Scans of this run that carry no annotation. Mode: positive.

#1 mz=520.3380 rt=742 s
184.0721 [16%]
460.3110 [11%]
461.2971 [3%]
502.5532 [100%]

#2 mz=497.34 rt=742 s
184.1256 [28%]
185.1208 [3%]
478.5659 [100%]
479.3797 [40%]

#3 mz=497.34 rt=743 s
184.1199 [50%]
185.1019 [7%]
478.4349 [100%]
479.4080 [82%]
480.0585 [3%]

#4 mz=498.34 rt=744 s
184.0499 [36%]
185.0743 [14%]
186.0715 [8%]
478.4198 [4%]
479.4235 [67%]
480.3862 [100%]
481.0877 [4%]

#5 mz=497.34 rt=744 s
184.0538 [49%]
185.0483 [9%]
478.3747 [77%]
479.3531 [100%]

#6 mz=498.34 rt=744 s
184.0794 [41%]
185.0582 [15%]
186.0502 [8%]
478.5529 [5%]
479.3983 [100%]
480.3582 [100%]
481.0181 [3%]

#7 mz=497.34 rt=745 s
184.1142 [44%]
185.0734 [4%]
478.3978 [100%]
479.3537 [61%]
479.9681 [3%]

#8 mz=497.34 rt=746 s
184.1090 [51%]
185.1005 [7%]
478.4642 [83%]
479.4217 [100%]
480.0517 [5%]

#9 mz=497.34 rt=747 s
184.0633 [49%]
185.0635 [7%]
478.3949 [100%]
479.3479 [85%]
479.9754 [4%]

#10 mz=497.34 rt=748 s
184.0987 [44%]
185.1024 [5%]
478.4199 [100%]
479.3705 [67%]
480.0063 [2%]

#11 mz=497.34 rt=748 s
184.0792 [44%]
185.0533 [6%]
478.3542 [100%]
479.3293 [72%]
479.9566 [3%]

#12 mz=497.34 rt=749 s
184.0739 [50%]
185.0778 [8%]
478.4052 [95%]
479.3709 [100%]

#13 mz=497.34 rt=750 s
184.0675 [55%]
185.0695 [8%]
478.4039 [100%]
479.3663 [96%]
480.0787 [3%]

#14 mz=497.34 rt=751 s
184.0657 [49%]
185.0713 [6%]
478.3889 [100%]
479.3336 [82%]
479.9813 [4%]

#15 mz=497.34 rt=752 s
184.0706 [51%]
185.0998 [7%]
478.3745 [84%]
479.3382 [100%]
479.9695 [5%]

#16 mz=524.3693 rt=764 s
506.4401 [100%]
507.0722 [63%]

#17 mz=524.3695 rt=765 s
185.1629 [2%]
506.5145 [100%]
507.1703 [66%]

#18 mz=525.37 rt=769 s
185.2072 [3%]
506.3058 [41%]
507.1070 [100%]
508.2465 [3%]

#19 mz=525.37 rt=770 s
185.2131 [3%]
506.7008 [100%]
507.4619 [48%]
508.2243 [3%]

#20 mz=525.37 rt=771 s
185.1954 [3%]
506.7217 [100%]
507.6033 [37%]

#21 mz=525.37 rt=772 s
185.1405 [8%]
258.2241 [3%]
447.4194 [3%]
507.4196 [100%]
508.3305 [3%]

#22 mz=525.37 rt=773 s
506.6935 [100%]
507.5220 [59%]
508.3118 [3%]

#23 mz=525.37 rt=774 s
185.1864 [3%]
506.6683 [100%]
507.5993 [55%]

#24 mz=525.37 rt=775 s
185.2018 [2%]
506.6788 [100%]
507.6051 [57%]

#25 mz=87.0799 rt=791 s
53.1151 [2%]
55.0232 [100%]
57.1447 [13%]
69.1551 [12%]

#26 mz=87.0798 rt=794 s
55.0178 [100%]
57.0369 [14%]
69.1455 [14%]

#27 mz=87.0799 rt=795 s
55.0280 [100%]
57.1146 [13%]
69.0803 [16%]

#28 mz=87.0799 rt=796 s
55.0371 [100%]
57.0619 [11%]
69.1066 [13%]

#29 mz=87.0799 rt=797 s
55.0316 [100%]
57.1327 [12%]
59.1020 [2%]
69.0717 [12%]

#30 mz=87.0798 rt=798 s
55.0726 [100%]
57.0281 [11%]
69.1027 [11%]

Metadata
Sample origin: Homo sapiens
Instrument: LTQ Orbitrap Velos (Thermo Scientific)
Material: maternal plasma
Study: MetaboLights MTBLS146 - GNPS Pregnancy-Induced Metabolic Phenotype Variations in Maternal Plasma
